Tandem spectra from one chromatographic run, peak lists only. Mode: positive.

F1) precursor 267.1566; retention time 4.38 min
113.0716:14 175.1549:13 208.0676:20 233.1618:17 242.8746:13 249.1381:14 249.1602:8 250.1447:20 254.2428:21 264.0844:5 265.2505:16 267.1550:100

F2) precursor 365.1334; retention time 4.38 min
109.0676:12 156.0708:9 167.0708:10 173.0598:9 183.0905:12 185.1005:13 309.1507:12 309.2297:9 314.2217:12 339.2122:9 353.1140:11 363.1893:16 363.2169:10 365.1325:100

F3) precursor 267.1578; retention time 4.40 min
95.0833:82 127.0693:71 138.0919:100 189.1201:42 191.1405:71 209.1206:46 221.1160:79 221.1406:47 249.1755:27 249.2028:73

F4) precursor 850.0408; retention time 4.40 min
151.0736:15 161.0971:12 177.1267:14 195.1378:10 235.1350:12 245.1502:12 269.1470:13 361.2049:16 473.2845:13 565.3578:11 675.9655:15 676.0065:13 807.9957:100 809.0096:26

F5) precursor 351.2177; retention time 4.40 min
163.1133:100 206.1225:34 207.1064:42 207.1315:53 212.1042:43 239.1783:29 287.0978:44 315.1544:26 319.1918:33 325.2046:26 327.1671:34 332.1869:26 333.2127:38 349.1941:63

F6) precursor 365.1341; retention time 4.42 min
117.0915:25 159.1163:15 167.0682:28 193.1549:11 215.1157:15 247.1303:11 249.1450:12 253.0378:14 267.1749:11 305.2657:16 307.1656:16 341.1771:11 345.2364:11 365.1389:100

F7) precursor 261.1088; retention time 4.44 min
151.1141:100 155.0948:59 183.0961:48 201.1218:57 243.1544:80

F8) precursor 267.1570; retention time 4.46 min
121.0546:67 188.0810:100 189.1292:53 205.1111:57 227.0841:74 247.1664:52 249.1624:20 249.2183:48 251.1964:59

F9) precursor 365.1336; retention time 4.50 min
137.0634:18 153.0912:14 162.1435:13 167.0711:21 212.0929:13 217.1921:9 235.1022:10 287.0834:11 337.1795:10 347.1747:11 349.2375:9 363.2226:34 363.2900:30 365.1352:100

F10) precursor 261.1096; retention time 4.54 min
118.0544:49 162.9898:40 166.1315:48 200.1924:78 207.7784:18 241.2673:90 259.2697:100

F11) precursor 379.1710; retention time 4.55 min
98.9799:8 99.0396:11 99.0794:8 157.1297:8 171.1120:8 200.1163:9 229.1281:8 238.1363:9 273.1806:8 277.2253:10 377.1845:15 377.2298:22 377.2704:10 379.1713:100

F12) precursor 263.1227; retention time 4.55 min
123.0839:7 135.1174:10 169.1260:5 175.1496:5 232.1421:6 247.2430:6 261.1004:6 263.1223:100

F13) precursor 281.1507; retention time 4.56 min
107.0449:21 133.0576:16 155.1048:14 167.0772:11 171.0787:11 185.0478:11 185.0743:11 189.1314:13 225.0911:19 240.1072:24 245.0596:16 261.1977:11 264.1655:15 281.1496:100

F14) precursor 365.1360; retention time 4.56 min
95.0820:18 98.0718:12 99.0497:15 123.0437:9 130.0520:10 177.1583:13 212.0767:8 217.1306:10 243.0970:11 253.0646:16 324.1707:9 325.1122:9 363.1774:12 365.1309:100

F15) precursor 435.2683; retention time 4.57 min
126.0970:13 183.1043:11 249.1002:11 261.0854:20 266.1316:17 293.1897:11 321.2348:14 335.2357:13 414.1382:20 417.1927:13 433.2295:29 433.2641:21 433.3064:14 435.2619:100

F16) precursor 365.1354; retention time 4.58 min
109.0017:16 127.0762:15 157.0765:12 209.1508:15 230.9653:14 241.1783:11 300.1807:15 325.2247:11 345.2553:10 348.2208:11 348.2541:13 349.1294:11 363.2230:27 365.1304:100

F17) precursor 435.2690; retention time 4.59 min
153.1029:27 155.1137:40 166.0519:42 167.0688:43 177.1246:39 195.1164:50 213.1031:31 269.2333:32 297.1720:30 319.1945:52 369.1558:36 399.2541:32 417.2765:27 433.2613:100

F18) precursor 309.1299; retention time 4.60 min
95.0489:9 99.0452:6 99.0782:12 145.1088:9 147.1174:7 157.1013:6 159.1167:7 213.9855:7 227.0837:6 231.0777:6 245.1395:6 303.1130:11 307.3080:6 309.1307:100

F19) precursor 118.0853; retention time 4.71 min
99.9670:10 118.0861:100

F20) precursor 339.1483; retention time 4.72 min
95.0521:13 99.0092:18 99.1187:11 111.0773:14 123.1226:20 165.0616:14 180.9781:61 195.0973:11 198.9906:100 200.9900:13 222.1263:12 281.1433:13 337.0969:47 339.1442:26

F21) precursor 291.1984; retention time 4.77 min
107.0837:6 119.0817:6 147.1201:8 155.1073:4 163.1076:6 175.1366:5 180.1087:5 185.0906:5 190.9555:5 203.0664:5 273.1841:100 274.1873:10 275.1829:5 291.1964:28

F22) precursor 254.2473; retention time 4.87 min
97.0964:14 99.0856:18 109.0977:15 139.0775:16 161.0986:16 176.9229:6 195.0954:16 219.2068:11 226.0693:19 235.2005:14 237.1908:11 237.2161:22 238.1549:13 254.2437:100

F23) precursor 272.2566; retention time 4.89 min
104.0663:7 109.1049:16 117.0508:17 143.0707:7 197.0892:8 245.1829:8 253.1552:6 254.1685:4 254.2188:7 255.1978:2 272.2531:100

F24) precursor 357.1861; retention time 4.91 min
98.9772:6 128.0815:4 148.1164:5 161.0560:4 164.1433:5 185.0885:4 231.1448:5 254.2452:15 255.2507:4 275.2352:4 279.2086:4 300.1977:5 341.2462:6 357.1872:100

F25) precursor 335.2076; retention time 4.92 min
127.1164:12 156.1423:9 171.1384:100 172.1452:32 187.1120:10 242.2431:24 249.2218:9 251.2507:10 288.2307:10 293.2106:9 298.2599:9 319.2079:9 319.2296:12 330.0754:10

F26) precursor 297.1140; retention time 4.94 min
99.0819:90 135.1164:62 167.0276:70 198.0983:100 219.1727:56 234.2025:61 237.1416:87 239.1612:72 249.2119:96 250.1216:72 257.2373:100 279.1895:82 279.2310:77 295.2007:65

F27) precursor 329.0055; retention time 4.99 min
98.9835:91 101.0669:19 129.0621:19 130.0484:30 137.0977:18 158.1250:20 174.9925:100 176.9921:57 183.1181:21 229.1222:20 252.9987:29 295.2083:23 311.2261:28 327.2502:17

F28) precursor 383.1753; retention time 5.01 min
113.0511:5 141.1610:7 143.0346:22 145.0454:16 161.0984:4 198.9893:7 225.0039:100 226.0047:4 227.0019:7 239.1090:4 243.0170:27 345.2406:4 351.2772:4 381.2306:6

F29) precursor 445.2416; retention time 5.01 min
91.0491:23 105.0661:31 125.0961:21 145.0455:20 187.1281:31 190.1099:20 192.0821:39 233.1585:32 237.0779:21 319.1342:100 331.2113:22 340.3206:97 341.3305:24 365.2909:22

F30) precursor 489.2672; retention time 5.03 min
132.0544:3 163.1511:4 201.0848:3 203.1248:3 234.2090:3 263.2513:3 292.2020:5 335.0884:4 405.2315:3 431.2640:3 432.2715:8 472.2941:3 487.3295:3 489.2666:100

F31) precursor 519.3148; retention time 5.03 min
149.1297:48 187.0988:100 212.0517:56 229.0647:74 235.1379:51 251.1292:50 255.1345:85 261.1016:55 271.1893:52 327.1918:56 351.1812:64 395.4805:50 500.0621:51 517.2677:58

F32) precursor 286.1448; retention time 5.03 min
129.0578:5 135.0421:5 171.0399:7 173.0695:4 183.1739:4 201.0549:36 202.0566:4 239.1950:5 240.2284:23 241.0202:2 241.2298:9 267.1987:8 282.1620:5 286.1475:100

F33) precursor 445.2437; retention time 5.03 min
115.0791:13 149.0655:13 205.1255:18 326.2150:13 340.3222:27 341.3278:27 351.1522:14 384.1716:14 385.1757:11 387.2426:14 402.8496:14 443.2132:11 443.3527:12 445.2428:100

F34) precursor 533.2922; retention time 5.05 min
92.0568:4 111.0820:4 125.0945:7 175.1126:4 197.1388:4 234.0710:5 251.1611:4 361.2620:5 365.1899:6 392.2281:5 474.3130:4 475.2780:7 531.3027:8 533.2909:100

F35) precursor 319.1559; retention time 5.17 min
97.0969:12 113.1345:11 125.1265:8 193.0937:40 197.2168:17 207.1108:13 239.1491:16 239.1949:100 240.1928:9 265.1787:9 289.1263:11 299.1537:8 299.2761:9 303.1754:9

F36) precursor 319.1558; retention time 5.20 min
109.0646:10 125.1341:12 126.1422:8 179.0693:8 185.1333:8 218.1253:11 223.1354:8 239.1944:100 240.2003:13 241.1670:8 252.2582:10 301.2130:8 317.2159:10 317.2808:12

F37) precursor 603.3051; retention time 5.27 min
143.0347:15 145.0458:25 177.1109:25 206.9946:19 225.0047:100 229.2153:42 273.2433:14 313.0595:14 357.0806:24 365.1779:15 379.3046:13 423.3342:48 463.1470:23 603.3039:40

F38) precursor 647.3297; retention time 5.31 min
133.0832:21 143.0328:22 206.9955:24 225.0067:100 229.2150:49 273.2413:44 283.1754:24 313.0641:20 327.1966:20 357.0807:40 467.3498:38 468.3613:21 507.1711:27 647.3265:65

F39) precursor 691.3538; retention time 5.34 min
133.0846:36 143.0328:23 206.9938:18 225.0063:100 229.2156:24 273.2397:26 357.0924:32 401.1111:17 511.3804:29 512.3766:14 551.1941:14 552.2051:14 648.3160:19 691.3570:48

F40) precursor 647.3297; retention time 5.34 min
133.0845:40 143.0310:28 221.1233:32 225.0033:100 229.2125:37 273.2425:33 283.2292:24 305.2152:25 306.2225:24 313.0591:27 467.3527:34 468.3540:27 508.1728:20 647.3276:57

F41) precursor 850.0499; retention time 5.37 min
155.9896:5 254.9828:6 297.9228:8 304.9290:5 319.9325:10 363.1920:5 431.9303:8 471.9506:7 543.9454:9 655.9722:8 675.9922:14 807.9969:100 809.0081:16 850.0428:51

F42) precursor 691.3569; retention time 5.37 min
143.0347:17 145.0475:10 185.1866:10 221.1421:10 225.0036:100 229.2138:20 273.2425:32 313.0609:22 339.0698:10 357.0906:13 511.3781:29 551.2054:23 552.2007:19 691.3575:49

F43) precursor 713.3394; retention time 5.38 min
99.0352:7 251.1829:7 323.2505:7 533.3640:100 534.3701:20 615.3594:55 616.3704:28 616.4111:20 617.3809:8 633.3799:30 634.3929:7 635.3804:6 657.3627:6 713.3400:97

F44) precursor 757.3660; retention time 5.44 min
263.1929:8 325.1370:11 387.2455:8 577.3958:100 578.3998:23 631.4144:10 659.3966:69 660.3982:21 660.4347:14 661.4022:15 662.4046:7 677.4116:34 678.4399:9 757.3668:86

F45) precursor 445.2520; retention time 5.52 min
132.1051:8 133.0847:6 145.0995:6 151.0900:15 153.1063:6 245.1454:6 273.2367:6 305.2643:100 306.2646:12 323.2898:6 345.2263:5 351.1523:6 369.2739:6 375.1362:6

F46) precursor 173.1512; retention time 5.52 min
89.0566:11 119.0747:8 155.1059:6 155.1391:15 173.1510:100

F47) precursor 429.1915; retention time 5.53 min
97.0612:25 111.0793:14 163.1177:13 165.0514:24 175.1479:20 195.1199:100 270.1928:21 275.9587:19 277.0876:15 321.1178:14 349.3018:37 351.2966:15 353.2104:14 427.2401:26

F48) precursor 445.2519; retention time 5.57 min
90.0581:7 153.0844:7 157.1121:8 200.2007:8 216.1250:6 231.0584:7 305.2693:100 306.2648:25 316.2253:7 334.1772:7 335.2046:6 349.2888:13 366.3342:9 443.3053:8

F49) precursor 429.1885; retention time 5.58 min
95.0823:5 106.0840:5 107.0686:5 108.0877:7 133.0832:5 142.9321:8 152.0969:5 159.1253:5 195.1208:33 227.1524:8 349.2963:22 411.2654:5 427.0347:5 429.1823:100

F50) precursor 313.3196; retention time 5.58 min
117.0554:24 149.0589:83 175.1672:25 191.1874:20 204.1442:17 209.1147:26 211.1751:18 253.2172:25 268.2614:100 269.2765:38 294.2435:21 295.1826:21 295.2120:21 297.1758:24

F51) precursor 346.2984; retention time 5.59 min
95.0888:9 104.0725:45 121.1003:9 160.1000:6 195.1396:6 229.1217:7 263.2296:6 291.1998:6 293.1539:6 307.1915:6 327.2497:8 329.2935:7 344.2770:6 346.2995:100

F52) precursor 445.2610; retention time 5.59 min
97.1022:12 133.0789:13 192.1837:14 195.1345:22 196.0836:16 251.2038:16 305.2694:100 306.2742:28 327.2245:12 330.2081:12 330.2489:15 347.2156:12 349.3062:50 423.3182:11

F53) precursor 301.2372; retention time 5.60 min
83.0516:7 117.0478:10 120.1086:7 159.1152:7 166.2173:7 173.1161:7 183.1742:9 188.0843:11 211.1960:16 220.9163:9 252.2584:7 264.2469:19 282.2783:100 283.2773:23

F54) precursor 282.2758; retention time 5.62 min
81.0712:37 97.1066:54 135.1136:33 178.1711:28 191.1486:41 192.1953:24 209.1933:48 243.2305:31 252.2707:100 263.2465:36 264.2479:25 264.2803:35 265.2564:27 266.2095:29

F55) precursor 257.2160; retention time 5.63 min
97.1072:85 111.0738:82 124.0294:43 127.1165:100 157.1171:58 169.0746:45 183.1433:53 201.2057:69 203.1971:41 211.2173:65 220.2288:52 221.1707:53 239.1915:51 239.2065:56

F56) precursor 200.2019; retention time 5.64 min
113.0938:34 125.1022:100 144.1214:21 181.1662:32

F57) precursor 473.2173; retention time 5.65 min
89.0533:11 120.0513:13 173.1326:17 177.1086:23 189.1698:12 233.1783:12 239.1418:73 319.1589:26 335.2485:15 359.2268:15 387.1523:21 393.3133:100 393.3647:35 394.3138:31

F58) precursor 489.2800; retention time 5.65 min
177.1059:24 195.1124:10 205.1187:9 221.1674:9 223.1729:9 239.1411:10 269.1131:11 349.2898:100 350.2922:37 393.3476:11 394.3163:16 410.3409:22 411.4033:10 487.2711:11

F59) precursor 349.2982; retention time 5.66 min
87.0401:6 89.0568:22 90.0666:9 95.0829:8 133.0801:7 151.0948:6 177.1076:26 195.1214:42 196.1291:15 199.1627:8 199.1785:7 243.2261:16 347.3105:17 349.2933:100

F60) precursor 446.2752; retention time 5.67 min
113.1374:6 133.0832:11 145.0951:5 149.0593:6 195.1187:8 195.1477:7 231.1364:6 349.3004:100 350.3052:23 366.3211:25 367.3247:8 383.1198:5 395.3578:5 427.2567:5

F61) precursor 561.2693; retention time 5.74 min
89.0567:2 133.0834:3 177.1080:3 287.2602:2 291.1891:2 294.1956:2 327.2009:2 441.3148:6 442.3259:2 481.3189:1 481.3752:19 482.3716:3 559.3651:1 561.2682:100

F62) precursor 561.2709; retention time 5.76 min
89.0603:7 133.0883:9 177.1148:20 239.0869:8 243.2234:8 287.2557:13 291.1975:13 294.1939:9 327.2021:18 437.2813:5 441.3265:17 481.3740:100 482.3788:30 483.3972:6

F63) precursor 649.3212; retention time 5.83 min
89.0588:7 133.0791:6 230.1537:8 284.1502:7 289.1669:6 297.2358:6 324.2950:8 381.1349:6 410.0594:6 411.1666:8 529.3745:8 530.3803:10 569.4168:37 649.3158:100

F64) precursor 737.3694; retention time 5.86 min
131.0759:11 193.1121:12 259.1805:16 269.1618:10 287.2507:10 296.2835:11 313.1793:11 373.2385:11 400.3590:11 409.1343:10 657.4855:20 677.2956:11 735.4825:10 737.3762:100

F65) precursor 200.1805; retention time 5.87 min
81.0645:25 83.0814:26 91.0476:19 97.0999:35 111.1142:23 114.0865:26 128.1006:16 143.1191:29 168.1261:15 181.1577:100 182.1671:5 183.0954:26 196.1598:36

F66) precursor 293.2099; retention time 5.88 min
94.0664:65 95.0394:80 115.0732:56 133.0869:10 133.1109:73 141.0630:54 179.1054:90 187.1426:100 263.2340:90 275.2175:85 276.2031:35 277.1814:33 291.1696:63

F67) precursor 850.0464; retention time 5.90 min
128.0727:6 198.1271:6 248.9183:8 339.9441:6 535.3691:6 563.9758:7 635.9725:7 675.9765:25 694.0078:7 767.5190:19 768.5220:28 808.0002:100 809.0152:30 850.0587:47

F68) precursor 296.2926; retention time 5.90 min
92.0605:12 113.0585:17 123.1195:7 124.1127:10 135.1138:8 205.1922:7 238.2228:12 241.1557:8 257.1374:9 261.2021:7 263.2128:7 279.1908:9 279.2247:33 296.2906:100

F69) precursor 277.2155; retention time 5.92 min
95.0883:21 123.0824:8 135.1152:5 151.1451:6 163.1467:7 167.1108:6 171.1111:5 177.1258:8 179.1393:5 181.1215:11 195.1374:20 203.1408:11 251.0658:5 277.2130:100

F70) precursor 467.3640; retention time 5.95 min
89.0616:19 133.0856:69 141.1679:7 177.1127:32 185.1932:10 221.1410:12 229.2192:21 265.1562:6 273.2476:20 283.1835:8 327.2000:34 385.2949:39 386.2962:18 467.3659:100

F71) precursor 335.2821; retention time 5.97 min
89.0562:68 89.0754:19 107.0675:31 133.0835:90 166.1111:15 177.1121:20 177.1315:16 185.1823:15 195.1188:100 195.1439:68 196.1196:18 229.2139:16 273.2447:16 291.2724:15

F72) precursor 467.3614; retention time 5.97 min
89.0573:36 117.0850:19 133.0828:87 141.1784:22 177.1082:91 229.2184:54 230.2301:28 273.2417:30 327.1911:100 327.2186:46 328.1910:17 328.2098:18 385.2956:87 386.2928:27

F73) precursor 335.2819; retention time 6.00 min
85.1061:20 89.0642:20 107.0693:19 133.0732:30 133.0885:33 141.0942:23 177.0983:20 177.1257:30 195.1273:100 196.1197:32 207.0801:17 208.9623:18 229.2108:19 273.2288:35

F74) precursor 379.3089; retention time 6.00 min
85.1114:33 89.0517:62 90.0663:29 133.0845:100 141.1489:27 180.0753:37 195.1025:38 229.2057:31 230.2101:27 239.1218:31 239.1707:43 240.1627:25 273.2227:31 273.2565:27

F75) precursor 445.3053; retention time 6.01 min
91.0527:42 135.1259:57 143.1060:35 177.1084:68 179.1401:59 195.1244:40 210.9340:27 235.1182:42 251.1853:32 347.2598:35 363.3021:100 364.2706:41 364.3106:62 411.3229:27

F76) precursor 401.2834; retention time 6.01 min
84.0753:7 113.0579:10 131.0770:7 137.1019:6 198.0768:11 251.2300:7 296.2897:61 297.2910:28 297.3145:36 311.2144:6 399.2652:6 399.3221:6 399.3699:17 401.2843:100

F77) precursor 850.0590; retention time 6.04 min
103.0250:5 227.9361:7 228.9043:5 272.2546:7 308.9618:5 319.9351:12 359.9550:5 441.9969:7 544.9879:5 635.9634:6 675.9829:21 807.9084:11 808.0043:100 808.9962:21

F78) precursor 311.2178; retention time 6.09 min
99.0797:23 133.1048:17 149.0907:18 172.1086:17 193.1642:35 194.0114:21 195.1392:21 207.1397:18 234.1956:20 243.2194:19 247.1619:18 279.2256:27 293.2227:20 311.2158:100

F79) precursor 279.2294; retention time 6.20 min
93.0686:21 109.0969:16 153.0868:19 167.1065:26 179.1685:16 180.0973:14 181.1215:23 205.1977:16 243.2062:47 245.2305:14 261.2115:18 262.2211:15 277.2094:14 279.2253:100

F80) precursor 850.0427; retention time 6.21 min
133.0845:10 227.9300:7 245.9393:11 247.9283:7 250.9076:7 471.9412:7 563.9642:10 675.9847:19 676.9855:8 808.0007:100 808.9807:11 809.0211:14 833.5522:7 850.0329:28

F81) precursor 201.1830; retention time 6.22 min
81.0677:53 83.0515:28 95.0766:26 101.0567:24 109.0958:12 115.0761:42 117.0925:100 145.1183:38 164.1136:49 165.1431:23 168.1272:20 173.1171:31 181.1437:19 199.1786:21

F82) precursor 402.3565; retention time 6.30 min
95.0864:5 166.0494:2 183.1729:8 184.1730:3 185.1143:2 201.1819:10 215.0151:4 227.2011:2 277.2228:3 281.2401:4 283.2584:100 284.2635:18 400.3297:9 402.3510:92

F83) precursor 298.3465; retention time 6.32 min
95.0830:3 97.1027:3 109.1059:3 114.1048:3 137.1029:3 147.1186:3 149.1355:3 151.1440:3 169.1219:3 257.2457:3 261.2291:4 263.2400:3 279.2328:27 298.3507:100

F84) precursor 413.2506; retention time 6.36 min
90.0506:1 96.0860:1 134.0832:1 191.1508:1 231.0787:1 237.1696:1 239.1740:1 273.2176:1 277.2174:1 316.2208:1 334.3022:1 355.2455:1 411.2861:1 413.2516:100

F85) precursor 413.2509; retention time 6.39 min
105.0743:6 111.1155:3 146.1013:4 207.0955:3 221.1081:4 251.2320:4 252.2249:3 269.2444:6 270.2328:3 277.2278:4 335.2077:3 353.2599:5 393.2220:3 413.2518:100

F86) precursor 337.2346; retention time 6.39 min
141.1599:92 143.0002:60 165.0903:67 165.1278:74 173.0845:59 175.1438:95 189.1196:59 197.2387:100 207.1067:92 229.1792:60 291.2005:71 303.2266:60 335.1736:91 335.2330:74

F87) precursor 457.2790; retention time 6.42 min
89.0591:28 96.0916:32 110.1006:32 139.1092:18 149.0898:16 163.1387:32 191.1133:26 213.0867:21 275.1172:18 377.3170:100 378.3076:22 389.2546:28 411.2174:18 454.2472:23

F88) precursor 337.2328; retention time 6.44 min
95.0832:5 107.0493:7 168.1403:5 195.1357:6 221.1155:3 235.1785:3 247.1928:3 277.2498:4 284.2003:6 297.2838:5 305.1602:2 310.2771:4 319.2353:3 337.2285:100

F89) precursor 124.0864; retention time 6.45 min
123.1114:14 124.0404:7 124.0854:100

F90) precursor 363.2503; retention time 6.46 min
133.0943:2 143.1035:3 171.1182:2 243.0995:2 265.2498:3 281.2415:6 282.2452:3 285.2411:2 309.2288:2 328.2385:3 345.2447:3 361.1905:2 361.2325:4 363.2536:100

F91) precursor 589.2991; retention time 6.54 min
159.1165:2 287.1451:2 307.2271:2 319.2398:2 327.2029:2 469.3526:10 509.3549:4 509.4110:4 510.3471:3 510.4006:2 587.2731:2 587.3254:2 587.3869:2 589.3020:100

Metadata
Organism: Homo sapiens
Mass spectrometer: maXis
Preparation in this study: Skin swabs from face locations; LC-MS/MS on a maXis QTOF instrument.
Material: facial skin swab
Treatment: Colgate facial cleanser
Time: day 1, 4 hours after first use
Data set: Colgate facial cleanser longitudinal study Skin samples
